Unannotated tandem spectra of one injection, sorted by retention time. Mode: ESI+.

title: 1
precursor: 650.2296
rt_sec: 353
data:
- mz: 648.295
  intensity: 32
- mz: 572.258
  intensity: 89
- mz: 558.239
  intensity: 35
- mz: 556.252
  intensity: 135
- mz: 555.248
  intensity: 368
- mz: 554.246
  intensity: 999
- mz: 473.320
  intensity: 51
- mz: 338.242
  intensity: 42
- mz: 337.232
  intensity: 214
- mz: 299.132
  intensity: 37
- mz: 151.075
  intensity: 38
- mz: 120.081
  intensity: 32

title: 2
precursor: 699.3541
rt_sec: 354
data:
- mz: 699.354
  intensity: 999
- mz: 672.379
  intensity: 61
- mz: 560.295
  intensity: 55
- mz: 560.264
  intensity: 58
- mz: 559.300
  intensity: 136
- mz: 555.255
  intensity: 51
- mz: 554.263
  intensity: 56
- mz: 537.298
  intensity: 106
- mz: 488.254
  intensity: 126
- mz: 431.236
  intensity: 44
- mz: 406.189
  intensity: 68
- mz: 356.223
  intensity: 59
- mz: 333.179
  intensity: 73
- mz: 243.137
  intensity: 63
- mz: 242.149
  intensity: 105
- mz: 215.144
  intensity: 47
- mz: 197.132
  intensity: 90
- mz: 185.166
  intensity: 44

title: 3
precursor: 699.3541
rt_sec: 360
data:
- mz: 699.356
  intensity: 999
- mz: 673.383
  intensity: 23
- mz: 672.378
  intensity: 24
- mz: 560.297
  intensity: 32
- mz: 559.295
  intensity: 70
- mz: 538.306
  intensity: 19
- mz: 537.302
  intensity: 56
- mz: 489.252
  intensity: 17
- mz: 488.255
  intensity: 101
- mz: 437.195
  intensity: 29
- mz: 406.194
  intensity: 20
- mz: 358.162
  intensity: 17
- mz: 300.158
  intensity: 22
- mz: 243.130
  intensity: 20
- mz: 242.149
  intensity: 89
- mz: 215.143
  intensity: 32
- mz: 175.121
  intensity: 19
- mz: 143.086
  intensity: 28

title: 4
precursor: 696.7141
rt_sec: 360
data:
- mz: 672.383
  intensity: 270
- mz: 560.303
  intensity: 230
- mz: 559.291
  intensity: 646
- mz: 489.261
  intensity: 158
- mz: 488.260
  intensity: 952
- mz: 484.281
  intensity: 207
- mz: 437.191
  intensity: 483
- mz: 354.270
  intensity: 290
- mz: 353.267
  intensity: 999
- mz: 335.258
  intensity: 188
- mz: 302.133
  intensity: 155
- mz: 262.224
  intensity: 267
- mz: 261.223
  intensity: 786
- mz: 243.212
  intensity: 154
- mz: 243.140
  intensity: 304
- mz: 242.151
  intensity: 596
- mz: 197.128
  intensity: 182
- mz: 163.062
  intensity: 318

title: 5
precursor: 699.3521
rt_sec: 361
data:
- mz: 699.356
  intensity: 999
- mz: 673.380
  intensity: 85
- mz: 672.374
  intensity: 126
- mz: 560.291
  intensity: 81
- mz: 559.291
  intensity: 181
- mz: 554.245
  intensity: 78
- mz: 537.295
  intensity: 107
- mz: 489.267
  intensity: 68
- mz: 488.252
  intensity: 249
- mz: 437.196
  intensity: 94
- mz: 314.169
  intensity: 74
- mz: 293.111
  intensity: 70
- mz: 243.135
  intensity: 164
- mz: 242.151
  intensity: 234
- mz: 227.176
  intensity: 75
- mz: 197.127
  intensity: 92
- mz: 173.091
  intensity: 100
- mz: 143.084
  intensity: 127

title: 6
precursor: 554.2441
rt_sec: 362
data:
- mz: 554.242
  intensity: 999
- mz: 537.241
  intensity: 50
- mz: 536.236
  intensity: 108
- mz: 520.264
  intensity: 28
- mz: 519.232
  intensity: 28
- mz: 518.220
  intensity: 45
- mz: 502.245
  intensity: 42
- mz: 500.208
  intensity: 31
- mz: 484.250
  intensity: 39
- mz: 466.465
  intensity: 25
- mz: 457.314
  intensity: 23
- mz: 413.265
  intensity: 29
- mz: 395.256
  intensity: 30
- mz: 357.154
  intensity: 21
- mz: 337.252
  intensity: 26
- mz: 148.007
  intensity: 58
- mz: 140.070
  intensity: 24
- mz: 104.109
  intensity: 19

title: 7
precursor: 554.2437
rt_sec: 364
data:
- mz: 554.241
  intensity: 999
- mz: 538.271
  intensity: 51
- mz: 537.236
  intensity: 93
- mz: 536.230
  intensity: 133
- mz: 520.269
  intensity: 32
- mz: 518.223
  intensity: 35
- mz: 502.243
  intensity: 33
- mz: 485.254
  intensity: 39
- mz: 484.258
  intensity: 36
- mz: 413.272
  intensity: 48
- mz: 395.253
  intensity: 29
- mz: 387.129
  intensity: 29
- mz: 213.173
  intensity: 32
- mz: 189.130
  intensity: 37
- mz: 184.073
  intensity: 50
- mz: 148.009
  intensity: 41
- mz: 133.105
  intensity: 49
- mz: 109.105
  intensity: 52

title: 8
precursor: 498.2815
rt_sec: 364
data:
- mz: 465.280
  intensity: 80
- mz: 464.282
  intensity: 209
- mz: 462.276
  intensity: 67
- mz: 359.260
  intensity: 63
- mz: 339.266
  intensity: 75
- mz: 243.181
  intensity: 62
- mz: 213.162
  intensity: 90
- mz: 208.064
  intensity: 122
- mz: 201.164
  intensity: 107
- mz: 199.149
  intensity: 116
- mz: 186.076
  intensity: 98
- mz: 185.076
  intensity: 278
- mz: 184.073
  intensity: 999
- mz: 175.145
  intensity: 71
- mz: 145.104
  intensity: 108
- mz: 135.120
  intensity: 78
- mz: 126.025
  intensity: 152
- mz: 98.989
  intensity: 78

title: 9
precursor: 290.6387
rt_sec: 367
data:
- mz: 258.045
  intensity: 147
- mz: 246.991
  intensity: 110
- mz: 240.097
  intensity: 157
- mz: 228.979
  intensity: 350
- mz: 222.021
  intensity: 102
- mz: 216.979
  intensity: 591
- mz: 190.964
  intensity: 147
- mz: 184.073
  intensity: 999
- mz: 180.957
  intensity: 147
- mz: 162.945
  intensity: 100
- mz: 154.944
  intensity: 99
- mz: 149.012
  intensity: 180
- mz: 131.005
  intensity: 114
- mz: 125.004
  intensity: 147
- mz: 117.075
  intensity: 107
- mz: 112.996
  intensity: 132
- mz: 106.072
  intensity: 97
- mz: 104.111
  intensity: 150

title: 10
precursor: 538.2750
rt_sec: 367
data:
- mz: 520.266
  intensity: 46
- mz: 502.253
  intensity: 78
- mz: 484.246
  intensity: 87
- mz: 482.237
  intensity: 53
- mz: 481.233
  intensity: 213
- mz: 413.264
  intensity: 76
- mz: 396.247
  intensity: 30
- mz: 395.251
  intensity: 93
- mz: 335.251
  intensity: 34
- mz: 184.075
  intensity: 999
- mz: 148.007
  intensity: 266
- mz: 125.004
  intensity: 49
- mz: 121.105
  intensity: 32
- mz: 104.111
  intensity: 279
- mz: 86.103
  intensity: 41

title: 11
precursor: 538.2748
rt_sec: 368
data:
- mz: 521.248
  intensity: 104
- mz: 520.262
  intensity: 106
- mz: 502.261
  intensity: 91
- mz: 485.261
  intensity: 87
- mz: 484.240
  intensity: 185
- mz: 482.234
  intensity: 88
- mz: 481.228
  intensity: 999
- mz: 447.176
  intensity: 170
- mz: 441.330
  intensity: 104
- mz: 413.262
  intensity: 209
- mz: 395.254
  intensity: 120
- mz: 335.255
  intensity: 143
- mz: 184.074
  intensity: 868
- mz: 148.005
  intensity: 883
- mz: 146.982
  intensity: 291
- mz: 107.093
  intensity: 127
- mz: 104.112
  intensity: 672
- mz: 86.102
  intensity: 105

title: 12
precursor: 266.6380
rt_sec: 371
data:
- mz: 250.257
  intensity: 53
- mz: 228.980
  intensity: 192
- mz: 216.979
  intensity: 181
- mz: 210.972
  intensity: 78
- mz: 198.966
  intensity: 146
- mz: 192.962
  intensity: 63
- mz: 190.964
  intensity: 125
- mz: 184.075
  intensity: 999
- mz: 180.960
  intensity: 140
- mz: 172.953
  intensity: 85
- mz: 163.018
  intensity: 55
- mz: 162.952
  intensity: 60
- mz: 136.933
  intensity: 68
- mz: 131.006
  intensity: 162
- mz: 125.005
  intensity: 80
- mz: 112.998
  intensity: 57
- mz: 104.112
  intensity: 287
- mz: 86.100
  intensity: 117

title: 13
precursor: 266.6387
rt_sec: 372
data:
- mz: 246.993
  intensity: 124
- mz: 228.983
  intensity: 197
- mz: 217.983
  intensity: 79
- mz: 216.979
  intensity: 476
- mz: 198.968
  intensity: 241
- mz: 190.963
  intensity: 372
- mz: 185.085
  intensity: 78
- mz: 184.076
  intensity: 999
- mz: 180.961
  intensity: 94
- mz: 172.954
  intensity: 101
- mz: 167.026
  intensity: 72
- mz: 163.017
  intensity: 136
- mz: 149.014
  intensity: 166
- mz: 136.936
  intensity: 112
- mz: 131.005
  intensity: 89
- mz: 125.004
  intensity: 184
- mz: 104.111
  intensity: 528
- mz: 86.101
  intensity: 144

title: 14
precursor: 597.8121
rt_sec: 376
data:
- mz: 554.243
  intensity: 60
- mz: 473.106
  intensity: 77
- mz: 462.267
  intensity: 85
- mz: 385.345
  intensity: 69
- mz: 383.327
  intensity: 69
- mz: 339.062
  intensity: 114
- mz: 338.278
  intensity: 260
- mz: 337.272
  intensity: 999
- mz: 335.073
  intensity: 60
- mz: 321.048
  intensity: 122
- mz: 319.152
  intensity: 83
- mz: 318.297
  intensity: 228
- mz: 311.063
  intensity: 106
- mz: 306.280
  intensity: 385
- mz: 293.047
  intensity: 77
- mz: 184.074
  intensity: 121
- mz: 163.150
  intensity: 61
- mz: 121.104
  intensity: 82

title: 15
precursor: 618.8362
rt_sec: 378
data:
- mz: 618.839
  intensity: 60
- mz: 555.275
  intensity: 35
- mz: 521.340
  intensity: 62
- mz: 520.337
  intensity: 206
- mz: 455.104
  intensity: 111
- mz: 437.096
  intensity: 60
- mz: 385.267
  intensity: 63
- mz: 361.266
  intensity: 43
- mz: 339.057
  intensity: 75
- mz: 338.274
  intensity: 44
- mz: 337.270
  intensity: 136
- mz: 321.047
  intensity: 300
- mz: 313.276
  intensity: 90
- mz: 293.053
  intensity: 66
- mz: 291.043
  intensity: 39
- mz: 279.037
  intensity: 35
- mz: 185.078
  intensity: 73
- mz: 184.075
  intensity: 999

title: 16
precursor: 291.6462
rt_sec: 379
data:
- mz: 241.103
  intensity: 43
- mz: 240.099
  intensity: 212
- mz: 229.073
  intensity: 56
- mz: 228.981
  intensity: 92
- mz: 216.979
  intensity: 310
- mz: 201.039
  intensity: 43
- mz: 198.967
  intensity: 109
- mz: 190.964
  intensity: 144
- mz: 185.078
  intensity: 75
- mz: 184.075
  intensity: 999
- mz: 181.026
  intensity: 105
- mz: 172.954
  intensity: 74
- mz: 166.063
  intensity: 51
- mz: 162.949
  intensity: 86
- mz: 149.017
  intensity: 79
- mz: 125.004
  intensity: 311
- mz: 104.110
  intensity: 192
- mz: 86.103
  intensity: 156

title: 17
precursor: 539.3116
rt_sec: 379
data:
- mz: 520.277
  intensity: 35
- mz: 484.246
  intensity: 112
- mz: 483.248
  intensity: 726
- mz: 483.184
  intensity: 34
- mz: 481.238
  intensity: 46
- mz: 473.194
  intensity: 160
- mz: 359.254
  intensity: 73
- mz: 337.272
  intensity: 410
- mz: 240.099
  intensity: 56
- mz: 185.082
  intensity: 31
- mz: 184.074
  intensity: 999
- mz: 146.983
  intensity: 724
- mz: 104.112
  intensity: 174
- mz: 86.101
  intensity: 52

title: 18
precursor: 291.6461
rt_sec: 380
data:
- mz: 258.041
  intensity: 79
- mz: 240.097
  intensity: 280
- mz: 228.974
  intensity: 60
- mz: 216.977
  intensity: 321
- mz: 198.969
  intensity: 95
- mz: 192.960
  intensity: 67
- mz: 190.962
  intensity: 251
- mz: 184.074
  intensity: 999
- mz: 181.027
  intensity: 165
- mz: 180.957
  intensity: 61
- mz: 172.951
  intensity: 72
- mz: 154.941
  intensity: 60
- mz: 149.013
  intensity: 93
- mz: 125.003
  intensity: 413
- mz: 112.995
  intensity: 59
- mz: 107.090
  intensity: 53
- mz: 104.110
  intensity: 158
- mz: 86.102
  intensity: 214

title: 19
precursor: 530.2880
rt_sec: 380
data:
- mz: 503.180
  intensity: 39
- mz: 497.201
  intensity: 112
- mz: 479.185
  intensity: 34
- mz: 478.297
  intensity: 33
- mz: 475.154
  intensity: 39
- mz: 474.197
  intensity: 116
- mz: 473.196
  intensity: 475
- mz: 472.148
  intensity: 40
- mz: 456.196
  intensity: 35
- mz: 455.167
  intensity: 42
- mz: 387.281
  intensity: 38
- mz: 386.283
  intensity: 164
- mz: 354.278
  intensity: 43
- mz: 337.272
  intensity: 42
- mz: 240.097
  intensity: 84
- mz: 185.078
  intensity: 52
- mz: 184.074
  intensity: 999
- mz: 104.110
  intensity: 39

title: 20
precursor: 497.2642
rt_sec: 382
data:
- mz: 495.320
  intensity: 69
- mz: 494.320
  intensity: 95
- mz: 479.182
  intensity: 48
- mz: 473.192
  intensity: 55
- mz: 464.280
  intensity: 89
- mz: 457.232
  intensity: 999
- mz: 439.222
  intensity: 55
- mz: 337.281
  intensity: 62
- mz: 337.250
  intensity: 65
- mz: 314.277
  intensity: 45
- mz: 313.268
  intensity: 70
- mz: 258.109
  intensity: 67
- mz: 199.154
  intensity: 70
- mz: 194.997
  intensity: 54
- mz: 184.074
  intensity: 736
- mz: 155.010
  intensity: 52
- mz: 145.997
  intensity: 75
- mz: 104.111
  intensity: 173

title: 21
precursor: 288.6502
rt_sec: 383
data:
- mz: 274.016
  intensity: 236
- mz: 272.990
  intensity: 169
- mz: 258.004
  intensity: 118
- mz: 257.001
  intensity: 119
- mz: 256.006
  intensity: 254
- mz: 240.098
  intensity: 126
- mz: 228.977
  intensity: 140
- mz: 216.977
  intensity: 412
- mz: 214.938
  intensity: 249
- mz: 198.966
  intensity: 144
- mz: 190.964
  intensity: 185
- mz: 185.077
  intensity: 121
- mz: 184.075
  intensity: 999
- mz: 149.013
  intensity: 174
- mz: 125.002
  intensity: 190
- mz: 104.111
  intensity: 346
- mz: 86.101
  intensity: 205
- mz: 81.076
  intensity: 128

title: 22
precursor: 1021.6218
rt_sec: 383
data:
- mz: 545.338
  intensity: 121
- mz: 544.336
  intensity: 379
- mz: 543.319
  intensity: 51
- mz: 542.324
  intensity: 150
- mz: 522.346
  intensity: 57
- mz: 521.340
  intensity: 306
- mz: 520.336
  intensity: 999
- mz: 184.073
  intensity: 89
- mz: 104.111
  intensity: 85

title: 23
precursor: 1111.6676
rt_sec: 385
data:
- mz: 1111.661
  intensity: 213
- mz: 1109.651
  intensity: 228
- mz: 591.317
  intensity: 158
- mz: 590.315
  intensity: 473
- mz: 569.338
  intensity: 200
- mz: 568.337
  intensity: 778
- mz: 567.323
  intensity: 314
- mz: 566.315
  intensity: 798
- mz: 558.352
  intensity: 63
- mz: 545.336
  intensity: 306
- mz: 544.337
  intensity: 999
- mz: 543.318
  intensity: 173
- mz: 542.320
  intensity: 580
- mz: 521.337
  intensity: 61
- mz: 520.335
  intensity: 250
- mz: 507.247
  intensity: 91
- mz: 184.073
  intensity: 168
- mz: 104.111
  intensity: 551

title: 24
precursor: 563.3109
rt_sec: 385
data:
- mz: 526.321
  intensity: 30
- mz: 508.246
  intensity: 93
- mz: 507.245
  intensity: 999
- mz: 184.074
  intensity: 122
- mz: 146.983
  intensity: 53
- mz: 105.112
  intensity: 31
- mz: 104.111
  intensity: 670
- mz: 86.101
  intensity: 37

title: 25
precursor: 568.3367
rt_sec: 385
data:
- mz: 568.334
  intensity: 61
- mz: 508.249
  intensity: 73
- mz: 507.245
  intensity: 232
- mz: 185.078
  intensity: 55
- mz: 184.074
  intensity: 999
- mz: 146.984
  intensity: 68
- mz: 125.003
  intensity: 44
- mz: 104.111
  intensity: 257
- mz: 86.102
  intensity: 38

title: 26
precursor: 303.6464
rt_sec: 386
data:
- mz: 246.992
  intensity: 96
- mz: 244.024
  intensity: 108
- mz: 240.096
  intensity: 112
- mz: 229.982
  intensity: 106
- mz: 228.975
  intensity: 278
- mz: 216.977
  intensity: 183
- mz: 210.968
  intensity: 92
- mz: 192.952
  intensity: 105
- mz: 190.965
  intensity: 274
- mz: 184.074
  intensity: 999
- mz: 172.955
  intensity: 88
- mz: 167.022
  intensity: 109
- mz: 149.013
  intensity: 146
- mz: 136.930
  intensity: 134
- mz: 125.002
  intensity: 99
- mz: 107.090
  intensity: 82
- mz: 104.112
  intensity: 447
- mz: 91.060
  intensity: 112

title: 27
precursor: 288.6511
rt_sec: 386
data:
- mz: 256.006
  intensity: 105
- mz: 246.991
  intensity: 253
- mz: 240.096
  intensity: 157
- mz: 228.980
  intensity: 395
- mz: 216.980
  intensity: 144
- mz: 210.964
  intensity: 76
- mz: 198.965
  intensity: 102
- mz: 192.958
  intensity: 135
- mz: 190.962
  intensity: 999
- mz: 184.075
  intensity: 897
- mz: 172.953
  intensity: 195
- mz: 154.946
  intensity: 147
- mz: 137.003
  intensity: 73
- mz: 136.936
  intensity: 144
- mz: 131.001
  intensity: 107
- mz: 104.110
  intensity: 276
- mz: 102.099
  intensity: 66
- mz: 95.091
  intensity: 112

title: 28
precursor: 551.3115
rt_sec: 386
data:
- mz: 548.267
  intensity: 122
- mz: 544.350
  intensity: 133
- mz: 542.322
  intensity: 109
- mz: 526.329
  intensity: 101
- mz: 520.337
  intensity: 163
- mz: 507.247
  intensity: 174
- mz: 506.233
  intensity: 135
- mz: 505.233
  intensity: 116
- mz: 502.333
  intensity: 134
- mz: 497.205
  intensity: 135
- mz: 473.193
  intensity: 164
- mz: 313.268
  intensity: 144
- mz: 241.102
  intensity: 122
- mz: 240.101
  intensity: 98
- mz: 185.133
  intensity: 95
- mz: 184.074
  intensity: 427
- mz: 104.111
  intensity: 999
- mz: 86.102
  intensity: 79

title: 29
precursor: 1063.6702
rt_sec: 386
data:
- mz: 1063.681
  intensity: 199
- mz: 590.312
  intensity: 96
- mz: 569.330
  intensity: 73
- mz: 568.334
  intensity: 285
- mz: 566.320
  intensity: 322
- mz: 546.345
  intensity: 70
- mz: 545.339
  intensity: 295
- mz: 544.337
  intensity: 937
- mz: 543.320
  intensity: 340
- mz: 542.316
  intensity: 978
- mz: 534.350
  intensity: 70
- mz: 521.338
  intensity: 283
- mz: 521.291
  intensity: 96
- mz: 520.339
  intensity: 999
- mz: 483.243
  intensity: 142
- mz: 313.266
  intensity: 118
- mz: 184.073
  intensity: 180
- mz: 104.112
  intensity: 330

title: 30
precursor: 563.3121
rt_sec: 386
data:
- mz: 508.252
  intensity: 91
- mz: 507.247
  intensity: 999
- mz: 503.175
  intensity: 44
- mz: 473.191
  intensity: 61
- mz: 383.247
  intensity: 37
- mz: 361.271
  intensity: 41
- mz: 313.273
  intensity: 39
- mz: 184.074
  intensity: 176
- mz: 146.983
  intensity: 132
- mz: 104.111
  intensity: 745
- mz: 86.101
  intensity: 45

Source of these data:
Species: Mus musculus
Acquired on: maXis 4G
Preparation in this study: Samples extracted with methanol-water (7:3) with sulfadimethoxine internal standard; reverse phase C18 LC-MS on a maXis qTOF, positive electrospray.
Extract: methanol-water (7:3)
Material: jejunum
Treatment: PLT bile acid gavage
Data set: Bile acids gavage experiment
Accession: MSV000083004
